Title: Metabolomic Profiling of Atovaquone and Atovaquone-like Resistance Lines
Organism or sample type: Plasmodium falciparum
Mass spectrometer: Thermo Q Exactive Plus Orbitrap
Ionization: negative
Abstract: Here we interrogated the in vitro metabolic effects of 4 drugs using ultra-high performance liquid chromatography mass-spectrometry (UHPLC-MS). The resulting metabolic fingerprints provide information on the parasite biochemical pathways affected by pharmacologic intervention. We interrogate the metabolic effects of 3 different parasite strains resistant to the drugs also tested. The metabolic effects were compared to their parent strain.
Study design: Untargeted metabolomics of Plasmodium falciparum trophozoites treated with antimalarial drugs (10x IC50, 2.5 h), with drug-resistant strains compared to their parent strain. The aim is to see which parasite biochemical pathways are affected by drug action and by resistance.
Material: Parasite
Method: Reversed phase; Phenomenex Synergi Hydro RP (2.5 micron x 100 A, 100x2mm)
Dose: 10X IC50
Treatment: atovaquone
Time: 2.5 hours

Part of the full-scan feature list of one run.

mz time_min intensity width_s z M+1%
191.073 7.37 2.1e5 10 - -
269.923 7.37 2.0e5 8 - -
304.230 7.37 1.9e5 6 1 18
341.025 7.37 1.1e5 5 - -
199.001 7.37 1.0e5 6 - -
272.187 7.37 9.6e4 11 1 24
204.124 7.38 2.1e5 15 1 9
158.118 7.38 2.1e5 14 - -
198.918 7.38 1.9e5 11 - -
214.181 7.38 1.6e5 21 - -
263.993 7.38 1.3e5 9 - -
202.145 7.38 8.8e4 11 - -
232.975 7.41 9.6e4 8 - -
216.854 7.41 9.0e4 9 - -
162.931 7.42 3.7e5 4 - -
158.939 7.42 2.2e5 9 - -
386.114 7.42 1.9e5 4 - -
96.979 7.42 1.9e5 4 - -
153.015 7.42 1.7e5 5 - -
218.006 7.42 1.1e5 11 - -
210.901 7.42 1.1e5 6 - -
288.137 7.42 9.5e4 4 - -
484.090 7.42 9.4e4 4 - -
101.934 7.42 9.2e4 22 - -
208.953 7.43 6.1e5 8 - -
119.032 7.43 4.0e5 5 - -
117.036 7.43 3.6e5 4 - -
109.008 7.43 3.2e5 4 - -
139.038 7.43 2.7e5 4 - -
107.013 7.43 2.0e5 4 - -
348.158 7.43 1.9e5 4 1 17
137.043 7.43 1.9e5 4 - -
188.975 7.43 1.9e5 4 - -
164.927 7.43 1.7e5 4 - -
189.974 7.43 1.7e5 4 - -
152.019 7.43 1.3e5 5 - -
118.036 7.43 1.1e5 5 - -
96.963 7.43 1.1e5 4 - -
163.039 7.43 9.8e4 7 - -
142.972 7.44 7.0e5 4 - -
144.968 7.44 4.7e5 4 - -
191.020 7.44 3.6e5 7 - -
133.014 7.44 3.3e5 40 - -
85.008 7.44 3.2e5 5 - -
190.971 7.44 3.1e5 4 - -
273.218 7.44 2.6e5 4 1 15
129.015 7.44 2.5e5 4 - -
154.975 7.44 2.1e5 8 - -
234.976 7.44 2.1e5 12 - -
274.104 7.44 2.0e5 5 - -
275.198 7.44 1.9e5 4 - -
280.239 7.44 1.8e5 4 1 19
141.976 7.44 1.7e5 4 - -
111.007 7.44 1.6e5 4 - -
125.023 7.44 1.6e5 4 - -
165.035 7.44 1.4e5 5 - -
108.012 7.44 1.3e5 4 - -
111.004 7.44 1.3e5 5 - -
128.018 7.44 1.3e5 4 - -
222.938 7.44 1.2e5 4 - -
124.962 7.44 1.1e5 4 - -
143.971 7.44 1.1e5 4 - -
135.027 7.44 1.1e5 4 - -
154.015 7.44 1.0e5 5 - -
187.978 7.44 9.6e4 4 - -
142.979 7.44 9.3e4 4 - -
402.092 7.45 4.6e5 5 1 12
264.952 7.45 3.7e5 5 - -
164.957 7.45 3.2e5 4 - -
331.260 7.45 2.3e5 3 1 19
149.043 7.45 2.0e5 4 - -
175.097 7.45 1.5e5 9 - -
158.974 7.45 1.2e5 5 - -
155.011 7.45 1.2e5 11 - -
348.195 7.45 1.0e5 4 - -
219.087 7.45 9.6e4 5 - -
221.103 7.45 9.1e4 3 - -
235.119 7.45 9.1e4 11 - -
127.001 7.46 4.4e5 5 - -
201.017 7.46 2.1e5 3 - -
112.986 7.46 1.7e5 29 - -
260.975 7.46 9.7e4 4 - -
236.971 7.46 8.9e4 11 - -
423.030 7.47 4.1e5 5 1 12
211.074 7.47 3.7e5 3 - -
88.988 7.47 2.8e5 6 - -
208.074 7.47 1.7e5 4 - -
223.020 7.47 1.5e5 4 - -
213.071 7.47 1.5e5 3 - -
322.171 7.47 1.3e5 2 - -
202.987 7.47 1.3e5 5 - -
210.090 7.47 1.3e5 5 - -
186.965 7.47 1.2e5 5 - -
164.889 7.47 1.2e5 4 - -
162.888 7.47 9.8e4 4 - -
153.869 7.48 4.2e5 4 - -
193.035 7.48 4.0e5 7 1 8
249.174 7.48 3.5e5 4 1 14
155.866 7.48 2.4e5 4 - -
198.054 7.48 1.8e5 7 - -
194.095 7.48 1.4e5 5 - -
149.045 7.48 1.4e5 9 - -
349.054 7.48 1.4e5 10 - -
250.158 7.48 1.1e5 4 - -
248.142 7.48 1.0e5 6 - -
521.006 7.48 9.8e4 10 - -
387.010 7.49 6.8e5 5 1 9
270.140 7.49 5.6e5 5 1 14
156.925 7.49 4.3e5 12 - -
116.972 7.49 4.0e5 5 - -
192.959 7.49 2.4e5 5 - -
118.969 7.49 1.5e5 4 - -
484.987 7.49 9.2e4 6 - -
152.872 7.50 2.6e5 4 - -
154.869 7.50 1.7e5 4 - -
252.905 7.50 1.7e5 7 - -
340.995 7.50 1.0e5 5 - -
218.107 7.50 9.6e4 7 - -
201.802 7.51 5.4e5 5 - -
290.088 7.51 3.0e5 5 1 13
193.816 7.51 2.8e5 4 - -
290.036 7.51 1.8e5 7 1 22
190.905 7.51 1.4e5 9 - -
424.966 7.51 1.1e5 5 - -
178.858 7.51 1.1e5 3 - -
272.089 7.52 4.3e5 6 1 10
228.804 7.52 4.0e5 7 - -
294.999 7.52 3.4e5 7 1 7
233.803 7.52 2.6e5 7 - -
235.800 7.52 2.2e5 7 - -
160.842 7.52 1.3e5 9 - -
162.839 7.52 1.2e5 9 - -
173.057 7.52 1.0e5 7 - -
192.902 7.52 9.9e4 7 - -
234.802 7.53 5.7e5 8 - -
236.799 7.53 5.5e5 8 - -
230.801 7.53 4.5e5 6 - -
231.803 7.53 4.0e5 8 - -
233.800 7.53 3.8e5 8 - -
234.799 7.53 3.7e5 7 - -
232.801 7.53 3.7e5 8 - -
264.988 7.53 2.5e5 5 - -
238.801 7.53 2.3e5 7 - -
236.804 7.53 2.1e5 7 - -
232.799 7.53 2.0e5 8 - -
238.796 7.53 1.6e5 7 - -
235.797 7.53 1.1e5 9 - -
316.981 7.53 1.1e5 8 - -
286.970 7.53 1.0e5 5 - -
489.041 7.53 1.0e5 5 - -
266.985 7.53 9.5e4 5 - -
459.006 7.54 2.2e5 6 1 12
180.859 7.54 2.1e5 10 - -
178.859 7.54 1.3e5 10 - -
206.870 7.55 1.8e5 14 - -
177.860 7.56 1.4e5 11 - -
208.867 7.56 1.3e5 25 - -
174.861 7.56 1.3e5 9 - -
148.864 7.60 1.5e5 5 - -
201.101 7.61 6.5e5 23 - -
255.098 7.61 2.8e5 17 - -
362.167 7.61 1.7e5 17 - -
366.161 7.61 1.0e5 17 - -
253.101 7.62 2.7e5 18 - -
364.164 7.62 2.1e5 18 - -
182.022 7.63 1.1e5 5 - -
261.157 7.64 1.9e5 13 - -
116.035 7.65 2.1e5 5 1 8
124.991 7.65 1.5e5 4 - -
290.965 7.67 1.5e5 11 - -
164.839 7.67 9.2e4 26 - -
228.965 7.68 4.2e5 11 - -
127.017 7.68 1.6e5 14 - -
366.960 7.68 1.1e5 8 - -
206.983 7.69 6.3e5 9 1 3
260.088 7.69 4.3e5 5 1 9
230.962 7.69 1.5e5 10 - -
257.095 7.70 1.0e5 19 - -
290.088 7.71 1.6e5 8 1 10
144.035 7.72 5.2e5 16 - -
148.864 7.72 1.8e5 10 - -
144.870 7.73 6.0e5 15 - -
146.867 7.73 5.7e5 14 - -
146.032 7.74 3.7e5 9 - -
229.083 7.74 3.4e5 17 1 11
114.020 7.76 5.0e5 6 1 5
158.022 7.76 4.3e5 6 1 7
269.054 7.76 2.9e5 6 1 7
439.096 7.76 1.7e5 6 1 18
193.002 7.77 5.5e5 6 1 7
420.227 7.77 2.7e5 20 1 20
325.115 7.77 2.2e5 7 1 14
206.870 7.77 1.8e5 13 - -
250.880 7.77 1.2e5 4 - -
239.044 7.78 3.5e5 6 1 7
214.984 7.78 3.1e5 6 - -
89.033 7.78 2.0e5 7 - -
418.229 7.78 1.9e5 20 1 22
216.981 7.78 1.1e5 6 - -
256.951 7.79 9.8e4 8 - -
